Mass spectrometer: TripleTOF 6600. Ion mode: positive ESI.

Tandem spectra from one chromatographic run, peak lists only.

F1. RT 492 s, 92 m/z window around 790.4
HIGH, 30-100% | 136.0724,846.4859,961.5004,962.4960,1064.9575,1109.5370,1110.5411
MID, 10-30% | 120.0799,995.4924,1065.9694

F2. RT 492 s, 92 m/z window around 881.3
HIGH, 30-100% | 120.0778,129.0989,166.0831,313.1515,461.0997,850.3884,871.4242,872.4144,1029.4480,1123.4645

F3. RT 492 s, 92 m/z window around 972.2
HIGH, 30-100% | 159.0898,200.1375,228.1346,328.1501,833.4703,838.2802,897.3784,935.3901,1151.5493,1179.4658

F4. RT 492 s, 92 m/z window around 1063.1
HIGH, 30-100% | 555.2808,782.3967,837.4012,845.5640,865.9628,902.4081,1040.4961,1067.5608,1081.3257,1082.4293

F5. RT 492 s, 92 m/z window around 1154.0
HIGH, 30-100% | 852.3857,861.5979,877.4803,886.5168,914.5276,969.3694,979.4919,1143.5758,1150.4746,1181.5276

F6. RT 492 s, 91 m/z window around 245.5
HIGH, 30-100% | 141.9543,149.0219,182.9586,217.1037,223.0597,223.9855,269.9525,271.9514,279.1549,281.0478

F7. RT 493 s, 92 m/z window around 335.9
HIGH, 30-100% | 132.1001,281.0473,297.0791,301.1383,324.1882,343.1629,516.2785
MID, 10-30% | 282.0471,299.0677,324.6914

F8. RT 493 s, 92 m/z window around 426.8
HIGH, 30-100% | 399.1751
MID, 10-30% | 400.1772
LOW, 0-10% | 401.1785

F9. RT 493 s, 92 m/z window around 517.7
HIGH, 30-100% | 371.7924,441.7995,442.7988,443.8000,445.7925,449.7858
MID, 10-30% | 446.7932,447.7925,459.8069,516.2746

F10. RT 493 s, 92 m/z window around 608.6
HIGH, 30-100% | 399.2580,516.2784,647.3753,648.3807
MID, 10-30% | 268.1635,400.2609
LOW, 0-10% | 169.0951,417.2099,498.2592,517.2778

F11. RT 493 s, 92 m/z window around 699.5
HIGH, 30-100% | 187.1422,669.3502,670.3516
MID, 10-30% | 120.0791,129.1000,166.0850,399.2599,636.6693,685.3210,703.3361

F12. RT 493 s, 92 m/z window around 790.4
HIGH, 30-100% | 120.0773,129.0999,136.0725,345.1404,961.4933,962.5032,981.9299,1074.5867,1109.5217,1110.5289

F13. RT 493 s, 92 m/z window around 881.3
HIGH, 30-100% | 120.0778,461.0976,463.0913
MID, 10-30% | 294.1824,462.0995,661.6351,848.4979,872.4505,990.3597,1040.4490

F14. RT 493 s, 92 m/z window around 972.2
HIGH, 30-100% | 159.0888,200.1388,228.1292,903.4138,936.4048,950.3885,978.4449,979.4188,1151.4640,1152.5229

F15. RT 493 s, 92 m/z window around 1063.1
HIGH, 30-100% | 770.4208,803.5240,861.4557,914.4886,959.5758,1040.5162,1067.5751,1082.5426,1106.5891,1188.5376

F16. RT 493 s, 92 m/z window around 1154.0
HIGH, 30-100% | 812.5323,877.4782,906.5310,932.6537,951.2391,982.5974,1038.4955,1155.6342,1180.5458,1197.5894

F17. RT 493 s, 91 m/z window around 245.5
HIGH, 30-100% | 149.0204,182.9613,207.0292,217.1040,223.0614,223.9851,269.9549,271.9550,279.1578,281.0510

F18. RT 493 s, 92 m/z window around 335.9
HIGH, 30-100% | 281.0467,297.0795,301.1360
MID, 10-30% | 132.0979,282.0493,283.0478,298.0769,299.0749,324.1911,516.2733

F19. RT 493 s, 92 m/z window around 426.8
HIGH, 30-100% | 399.1747
MID, 10-30% | 400.1770
LOW, 0-10% | 401.1789

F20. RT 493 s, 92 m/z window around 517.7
HIGH, 30-100% | 371.7925,441.8012,442.7962,443.7962,445.7917
MID, 10-30% | 446.7918,447.7962,449.7870,459.8105,461.0936

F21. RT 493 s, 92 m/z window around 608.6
HIGH, 30-100% | 399.2560,647.3755
MID, 10-30% | 268.1607,400.2565,516.2784,648.3749,648.3990
LOW, 0-10% | 169.0948,417.2095,517.2830

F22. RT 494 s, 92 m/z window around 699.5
HIGH, 30-100% | 120.0790,187.1415,639.8385,669.3596,670.3553,685.3121,711.3353,913.4537
MID, 10-30% | 595.6158,701.2859

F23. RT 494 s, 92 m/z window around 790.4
HIGH, 30-100% | 136.0716,187.1405,811.8260,961.4967,962.5099,968.4856,982.4340,1172.5480,1192.5602,1198.5991

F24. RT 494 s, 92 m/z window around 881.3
HIGH, 30-100% | 461.0945,463.0935
MID, 10-30% | 295.0627,323.0552,462.0969
LOW, 0-10% | 120.0773,325.0534,464.0939,759.4753,1069.4387

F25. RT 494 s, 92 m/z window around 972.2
HIGH, 30-100% | 200.1366,279.1365,697.3751,787.3593,828.3579,833.4656,905.3188,932.4396,935.4037,958.4168

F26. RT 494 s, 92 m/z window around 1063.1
HIGH, 30-100% | 427.1601,807.3891,825.4603,833.8925,869.5450,904.4262,905.4553,912.5328,953.7778,1068.5627

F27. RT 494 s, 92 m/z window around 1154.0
HIGH, 30-100% | 868.6168,905.4598,922.3896,923.4742,924.4402,947.4720,951.3657,979.4360,1120.9506,1143.5553

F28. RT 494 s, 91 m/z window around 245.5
HIGH, 30-100% | 149.0204,182.9580,205.0817,217.1043,223.0612,223.9849,269.9548,271.9549,279.1573,281.0493

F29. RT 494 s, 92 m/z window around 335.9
HIGH, 30-100% | 281.0487,297.0778,301.1362
MID, 10-30% | 282.0464,283.0446,298.0825,299.0702,308.0869,313.8989,324.1921

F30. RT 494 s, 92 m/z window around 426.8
HIGH, 30-100% | 399.1763
MID, 10-30% | 400.1779
LOW, 0-10% | 401.1767

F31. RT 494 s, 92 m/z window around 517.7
HIGH, 30-100% | 441.7992,442.7962,443.8012,445.7915
MID, 10-30% | 371.7920,399.1721,446.7926,449.7852,459.8119,461.0970

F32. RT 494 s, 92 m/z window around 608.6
HIGH, 30-100% | 399.2568,516.2780,647.3695
MID, 10-30% | 268.1590,400.2562,619.2425,648.3729
LOW, 0-10% | 330.1418,417.2126,498.2736

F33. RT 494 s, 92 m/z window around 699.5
HIGH, 30-100% | 104.0535,166.0810,263.1390,279.1325,586.6047,605.3177,669.3598,670.3503,703.3332,750.3860

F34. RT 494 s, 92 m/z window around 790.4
HIGH, 30-100% | 120.0778,129.1003,136.0726,227.0997,612.3275,684.3510,853.3900,925.4138,961.4954,982.4282

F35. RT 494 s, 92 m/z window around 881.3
HIGH, 30-100% | 461.0963,463.0945
MID, 10-30% | 323.0569,399.1733,462.0964,464.0927
LOW, 0-10% | 120.0814,136.0733,295.0716,443.0776

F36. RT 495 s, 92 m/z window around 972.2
HIGH, 30-100% | 159.0871,279.1352,757.6149,768.5200,844.4944,901.4697,947.4130,958.4501,966.9188,1067.4266

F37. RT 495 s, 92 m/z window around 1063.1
HIGH, 30-100% | 819.6139,823.4811,834.3878,868.4946,872.4225,882.3817,896.6453,955.4438,1043.4801,1067.5648

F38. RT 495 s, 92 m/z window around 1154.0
HIGH, 30-100% | 836.5074,864.4531,916.2343,948.4525,972.5283,982.3205,985.4507,986.2929,1038.5913,1144.0768

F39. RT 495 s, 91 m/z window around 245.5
HIGH, 30-100% | 149.0210,182.9588,207.0301,217.1015,223.0603,223.9869,269.9542,271.9522,279.1539,281.0477

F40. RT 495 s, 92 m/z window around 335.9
HIGH, 30-100% | 281.0470,297.0810,301.1364
MID, 10-30% | 282.0481,283.0453,298.0766,299.0666,308.0841,313.9023
LOW, 0-10% | 371.0944

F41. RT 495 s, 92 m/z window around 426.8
HIGH, 30-100% | 399.1754
MID, 10-30% | 400.1763
LOW, 0-10% | 401.1790

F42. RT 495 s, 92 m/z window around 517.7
HIGH, 30-100% | 371.7933,441.7981,442.7982,443.7950,445.7912,446.7935
MID, 10-30% | 399.1717,449.7848,459.8042,461.0932

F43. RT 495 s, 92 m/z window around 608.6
HIGH, 30-100% | 399.2530,647.3729,648.3724
MID, 10-30% | 268.1632,400.2631,516.2775,619.2542,620.2475,649.3672,811.3661

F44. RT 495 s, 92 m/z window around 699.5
HIGH, 30-100% | 104.0506,132.0990,263.1366,279.1348,345.1068,825.3702,833.8816,834.3824,901.4260,1108.5583

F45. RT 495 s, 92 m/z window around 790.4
HIGH, 30-100% | 120.0772,129.0996,199.1072,227.1017,881.4111,884.4731,953.5047,961.5126,1012.4940,1104.5367

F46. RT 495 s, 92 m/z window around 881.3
HIGH, 30-100% | 461.0960,463.0928
MID, 10-30% | 295.0568,323.0505,399.1774,462.0929,464.0965
LOW, 0-10% | 279.1349,297.0558,914.4003

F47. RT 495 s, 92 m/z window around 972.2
HIGH, 30-100% | 129.0988,279.1358,730.4460,769.5626,832.5479,836.4649,873.6083,958.4619,991.4194,1166.5620

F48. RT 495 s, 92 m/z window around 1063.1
HIGH, 30-100% | 345.0963,816.4705,861.4389,874.4626,924.3867,1043.0072,1067.5771,1068.1027,1068.5806,1186.4844

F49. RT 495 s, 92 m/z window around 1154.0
HIGH, 30-100% | 921.4665,932.4028,933.3951,956.6855,958.4016,967.6540,997.3847,1006.6693,1111.5869,1111.6187

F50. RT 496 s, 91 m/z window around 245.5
HIGH, 30-100% | 149.0210,182.9595,207.0276,223.0605,223.9856,230.8840,269.9555,271.9516,279.1573,281.0468

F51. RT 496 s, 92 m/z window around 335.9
HIGH, 30-100% | 281.0480,297.0780,301.1369
MID, 10-30% | 282.0464,283.0458,298.0775,299.0762,308.0838,313.9021,371.0960

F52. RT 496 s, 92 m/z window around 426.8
HIGH, 30-100% | 399.1749
MID, 10-30% | 400.1765
LOW, 0-10% | 401.1784

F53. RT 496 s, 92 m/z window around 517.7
HIGH, 30-100% | 441.7958,442.7960,445.7914,449.7874
MID, 10-30% | 371.7943,443.7957,446.7896,459.8115,461.0932,463.8044

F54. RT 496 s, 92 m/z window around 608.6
HIGH, 30-100% | 399.2502,399.2710,647.3743,648.3719,811.3638
MID, 10-30% | 268.1628,355.0632,516.2803,572.3254,582.2905

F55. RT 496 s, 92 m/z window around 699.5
HIGH, 30-100% | 104.0491,132.0987,263.1394,669.0577,669.3502,833.8790,854.4296,994.5101,1108.5450,1192.5748

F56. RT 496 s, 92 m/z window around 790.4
HIGH, 30-100% | 129.1000,136.0738,227.1008,684.3664,751.2968,782.3312,812.3484,833.4615,981.9318,982.4476

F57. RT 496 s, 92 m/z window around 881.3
HIGH, 30-100% | 461.0971,463.0918
MID, 10-30% | 295.0587,323.0555,462.0998,463.1105,464.1064,910.9218,924.4419,1197.5546

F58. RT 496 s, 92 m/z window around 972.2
HIGH, 30-100% | 186.0737,746.5989,757.4736,850.5287,933.4994,945.4767,950.4427,953.3805,988.3754,988.4126

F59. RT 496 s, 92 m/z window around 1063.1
HIGH, 30-100% | 676.3586,886.3967,894.3882,1044.4951,1051.4730,1068.1129,1068.5981,1069.1066,1081.5134,1111.5970

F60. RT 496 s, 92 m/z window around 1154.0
HIGH, 30-100% | 790.9525,808.4489,831.4849,884.4058,926.3707,933.3115,977.4605,984.8597,1025.3590,1111.6044

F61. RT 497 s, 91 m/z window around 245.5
HIGH, 30-100% | 149.0196,182.9582,214.9154,217.1024,223.0610,223.9861,269.9532,271.9528,279.1553,281.0446

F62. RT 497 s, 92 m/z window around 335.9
HIGH, 30-100% | 281.0477,297.0809,299.0692,301.1376
MID, 10-30% | 258.8578,282.0473,283.0440,298.0814,313.9014
LOW, 0-10% | 300.8709

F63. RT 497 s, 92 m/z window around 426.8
HIGH, 30-100% | 399.1750
MID, 10-30% | 400.1783
LOW, 0-10% | 401.1814

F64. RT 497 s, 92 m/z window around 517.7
HIGH, 30-100% | 371.7961,441.7970,442.7992,443.7968,445.7955
MID, 10-30% | 446.7906,447.7944,449.7894,459.8086,486.8207

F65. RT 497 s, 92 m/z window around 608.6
HIGH, 30-100% | 399.2580,572.3205,647.3734,811.3628,812.3671
MID, 10-30% | 120.0789,355.0663,516.2728,621.2620,648.3826

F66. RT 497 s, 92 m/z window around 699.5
HIGH, 30-100% | 104.0524,129.1012,233.1459,699.3932,720.4044,816.3911,834.4003,845.3997,994.5215,1108.5186

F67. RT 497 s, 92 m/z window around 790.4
HIGH, 30-100% | 120.0791,129.0987,418.2261,684.3691,699.3979,783.4228,833.4648,982.4342,982.9479,1009.4266

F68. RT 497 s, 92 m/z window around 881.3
HIGH, 30-100% | 461.0964,462.0994,463.0918,850.4459,921.9810,1197.5624,1198.5564,1199.5693
MID, 10-30% | 811.3667,889.4942

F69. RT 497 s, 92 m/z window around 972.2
HIGH, 30-100% | 286.1505,418.2191,696.3375,699.3925,740.4023,786.5297,787.3669,838.4431,1013.5151,1169.5560

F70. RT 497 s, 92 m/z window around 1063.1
HIGH, 30-100% | 568.2114,813.4916,890.4149,896.4438,956.4994,974.4409,1068.5958,1069.1084,1079.1045,1108.5697

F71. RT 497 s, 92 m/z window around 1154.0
HIGH, 30-100% | 795.5255,817.2598,854.7244,872.4274,873.9023,974.2806,979.3260,981.5269,1058.3478,1111.6136

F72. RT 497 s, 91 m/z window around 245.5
HIGH, 30-100% | 149.0196,182.9583,217.1018,223.0611,223.9863,230.8873,269.9551,271.9543,279.1551,281.0480

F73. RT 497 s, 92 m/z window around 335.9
HIGH, 30-100% | 281.0482,297.0791,301.1377
MID, 10-30% | 258.8656,282.0492,283.0471,298.0793,299.0697,308.0865,313.9032

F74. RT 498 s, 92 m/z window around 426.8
HIGH, 30-100% | 399.1743
MID, 10-30% | 400.1743
LOW, 0-10% | 244.1064,401.1802

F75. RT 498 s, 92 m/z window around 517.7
HIGH, 30-100% | 371.7925,441.7973,442.8005,445.7913,449.7888
MID, 10-30% | 443.7948,446.7929,447.7889,459.8048,482.8243

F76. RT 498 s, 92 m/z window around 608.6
HIGH, 30-100% | 120.0768,159.0883,355.0641,399.2531,418.2229,489.2620,621.2629,647.3623,699.3947,811.3674

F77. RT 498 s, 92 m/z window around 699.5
HIGH, 30-100% | 233.1468,417.2231,418.2196,616.6408,669.3702,699.3989,720.3337,833.8839,854.4410,1031.5209

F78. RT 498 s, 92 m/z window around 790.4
HIGH, 30-100% | 120.0791,418.2253,699.3917,700.4016
MID, 10-30% | 263.1002,489.2573,846.4703,874.4561,874.9691,875.4620

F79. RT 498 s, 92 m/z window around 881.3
HIGH, 30-100% | 461.0919,463.0910,735.3630,847.4525,849.4263,878.4322,926.4855,1025.5020,1187.6100,1197.5520

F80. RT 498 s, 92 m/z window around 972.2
HIGH, 30-100% | 263.1024,362.1691,418.2244,699.3871,846.4653,1014.1884,1153.6001,1154.1140,1154.6091,1186.6385

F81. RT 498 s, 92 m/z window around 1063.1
HIGH, 30-100% | 263.1019,418.2241,972.4389,1028.5111,1068.5970,1087.5662,1090.4994,1111.6028,1186.6444,1187.6191

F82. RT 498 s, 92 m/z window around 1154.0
HIGH, 30-100% | 423.1575,865.4159,928.3673,962.3749,1010.1274,1019.4418,1021.3955,1023.4155,1111.6118,1112.6117

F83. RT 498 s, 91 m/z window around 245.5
HIGH, 30-100% | 149.0224,182.9600,207.0294,217.1034,223.0584,223.9850,269.9552,271.9540,279.1559,281.0497

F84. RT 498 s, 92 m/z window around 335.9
HIGH, 30-100% | 281.0476,297.0784,301.1401
MID, 10-30% | 282.0491,283.0488,298.0827,299.0672,308.0831,313.9030,355.0645

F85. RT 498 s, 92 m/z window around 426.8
HIGH, 30-100% | 399.1728
MID, 10-30% | 400.1748
LOW, 0-10% | 244.1008,371.7888,401.1755,404.7863,441.8012,445.7950,449.7845

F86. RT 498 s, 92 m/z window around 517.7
HIGH, 30-100% | 371.7905,441.7985,442.7984,443.7968,445.7927,446.7935,449.7860
MID, 10-30% | 404.7888,447.7892,463.8050

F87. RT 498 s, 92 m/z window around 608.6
HIGH, 30-100% | 120.0778,263.0970,350.2045,399.2555,418.2263,489.2600,621.2687,699.3983,700.4028
MID, 10-30% | 159.0890

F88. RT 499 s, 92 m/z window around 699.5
HIGH, 30-100% | 199.1792,526.7215,656.4236,699.3955,715.3852,734.8660,875.4090,913.4552,994.5071,1030.5228

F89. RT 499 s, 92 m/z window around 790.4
HIGH, 30-100% | 120.0787,418.2263,699.3982,700.4006,874.4611,874.9585
MID, 10-30% | 263.0975,846.4674,1186.6377,1187.6356

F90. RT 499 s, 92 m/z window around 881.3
HIGH, 30-100% | 120.0784,136.0748,699.4114,752.6388,810.4760,831.4319,846.4681,849.3912,1006.4902,1084.5719

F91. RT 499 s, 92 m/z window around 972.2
HIGH, 30-100% | 159.0883,263.1026,362.1662,418.2235,699.3925,1153.6063,1154.1068,1154.6149,1186.6388,1187.6373

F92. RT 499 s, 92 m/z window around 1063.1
HIGH, 30-100% | 263.0974,418.2228,418.2433,699.3973,923.4219,1028.4834,1040.4889,1042.5240,1111.6000,1186.6415

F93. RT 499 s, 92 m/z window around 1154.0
HIGH, 30-100% | 423.1525,884.3666,1010.5439,1014.2696,1023.4396,1024.4858,1111.6069,1125.3811,1126.4254,1127.5491

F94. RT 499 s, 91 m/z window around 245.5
HIGH, 30-100% | 149.0220,182.9585,207.0288,217.1056,223.0617,223.9895,269.9568,271.9532,279.1559,281.0535

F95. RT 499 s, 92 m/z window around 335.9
HIGH, 30-100% | 281.0497,297.0791,301.1367,348.8271,349.1602
MID, 10-30% | 282.0477,283.0461,298.0790,299.0670,354.1501

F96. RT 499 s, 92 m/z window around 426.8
HIGH, 30-100% | 399.1760
MID, 10-30% | 400.1789
LOW, 0-10% | 371.7882,372.7950,400.8058,404.8039,413.8103,441.7968,445.7924,449.7858

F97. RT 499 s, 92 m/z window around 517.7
HIGH, 30-100% | 132.0997,405.2108,441.7997,445.7919,485.2301,504.2763,514.7511,522.7411,523.2390,602.3118

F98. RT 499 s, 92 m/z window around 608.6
HIGH, 30-100% | 120.0782,159.0889,263.0992,350.2031,418.2267,489.2637,647.3773,699.3981,700.4014
MID, 10-30% | 631.3443

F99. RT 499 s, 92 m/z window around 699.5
HIGH, 30-100% | 120.0788,157.1300,166.0844,500.1811,525.2266,611.6406,660.5710,699.3970,854.3237,1001.5316

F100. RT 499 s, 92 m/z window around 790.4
HIGH, 30-100% | 120.0779,418.2250,699.3973,700.4035,874.4560,874.9628
MID, 10-30% | 263.0990,489.2652,846.4661,1186.6426

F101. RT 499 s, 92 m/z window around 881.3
HIGH, 30-100% | 485.2256,740.3311,744.2990,840.4141,846.4594,847.4543,857.4135,875.4308,921.5092,1108.4796

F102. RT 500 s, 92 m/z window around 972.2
HIGH, 30-100% | 418.2231,485.2322,503.2415,602.3123,1006.5201,1007.5240,1154.1093
MID, 10-30% | 263.0992,467.2186,1186.6293

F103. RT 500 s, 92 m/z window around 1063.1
HIGH, 30-100% | 1028.4977,1029.4999
MID, 10-30% | 418.2244,699.3925,1006.4496,1030.5070,1044.4716,1050.4904
LOW, 0-10% | 1001.4504,1051.5000

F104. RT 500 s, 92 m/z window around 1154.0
HIGH, 30-100% | 877.4107,921.5287,922.5283,979.4013,1016.3505,1023.4520,1024.4636,1051.4688,1125.3862,1141.3778

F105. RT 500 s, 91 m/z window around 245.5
HIGH, 30-100% | 141.9545,149.0208,182.9601,205.0829,217.1021,223.0611,223.9846,269.9533,279.1552,281.0482

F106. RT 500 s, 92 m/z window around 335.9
HIGH, 30-100% | 348.8262,349.1621,354.1498
MID, 10-30% | 281.0476,297.0784,343.5010,344.1646,349.4970,354.4860,479.2186

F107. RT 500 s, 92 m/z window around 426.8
HIGH, 30-100% | 399.1734
MID, 10-30% | 400.1780,405.2122
LOW, 0-10% | 246.1235,274.1218,371.7938,441.7956,445.1123,445.7946,449.7884

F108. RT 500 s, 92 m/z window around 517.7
HIGH, 30-100% | 405.2132,503.7646,504.2769,514.7540,515.2581,522.7369,523.2377,602.3115,762.3428,875.4240

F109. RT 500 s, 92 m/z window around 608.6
HIGH, 30-100% | 120.0794,584.3005,602.3104,699.4012
MID, 10-30% | 467.2183,485.2324,566.2921,585.3030,603.3167,1023.4562

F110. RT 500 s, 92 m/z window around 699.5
HIGH, 30-100% | 166.0837,426.1646,500.1893,522.7356,523.2371,525.2237,729.3181,854.3166,855.3220,1037.5149

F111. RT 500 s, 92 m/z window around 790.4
HIGH, 30-100% | 120.0785,418.2249,699.4000,700.4043,874.4636,874.9575
MID, 10-30% | 263.0961,489.2657,831.4385,875.4579

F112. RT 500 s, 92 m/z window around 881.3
HIGH, 30-100% | 467.2245,485.2391,758.3451,762.3425,839.4041,857.4065,858.4167,875.4253,876.4254,921.5239

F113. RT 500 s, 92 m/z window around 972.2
HIGH, 30-100% | 485.2320,602.3112,875.4225,1006.5201,1007.5206
MID, 10-30% | 467.2209,503.2435,584.2962,762.3425,1008.5186

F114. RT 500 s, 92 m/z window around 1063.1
HIGH, 30-100% | 1028.5024,1029.5043,1050.4822
MID, 10-30% | 970.4296,1000.4414,1006.4619,1030.4982,1044.4714,1051.4861
LOW, 0-10% | 1052.4767

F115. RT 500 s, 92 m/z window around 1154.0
HIGH, 30-100% | 871.3838,877.4055,978.3620,1000.3539,1023.3344,1023.4564,1050.4802,1051.4878,1125.3948
MID, 10-30% | 1006.4575

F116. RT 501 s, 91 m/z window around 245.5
HIGH, 30-100% | 149.0201,182.9583,205.0823,207.0291,217.1047,223.0615,223.9866,241.2010,279.1561,281.0495

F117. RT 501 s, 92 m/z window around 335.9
HIGH, 30-100% | 348.8281,349.1626,354.1514
MID, 10-30% | 343.5014,343.8365,344.1662,349.4945,354.4862,479.2207
LOW, 0-10% | 354.8194

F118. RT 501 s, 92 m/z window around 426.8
HIGH, 30-100% | 399.1733,405.2138
MID, 10-30% | 246.1239,274.1205,400.1787,406.2159
LOW, 0-10% | 404.1743,441.7984,445.7931,449.7854
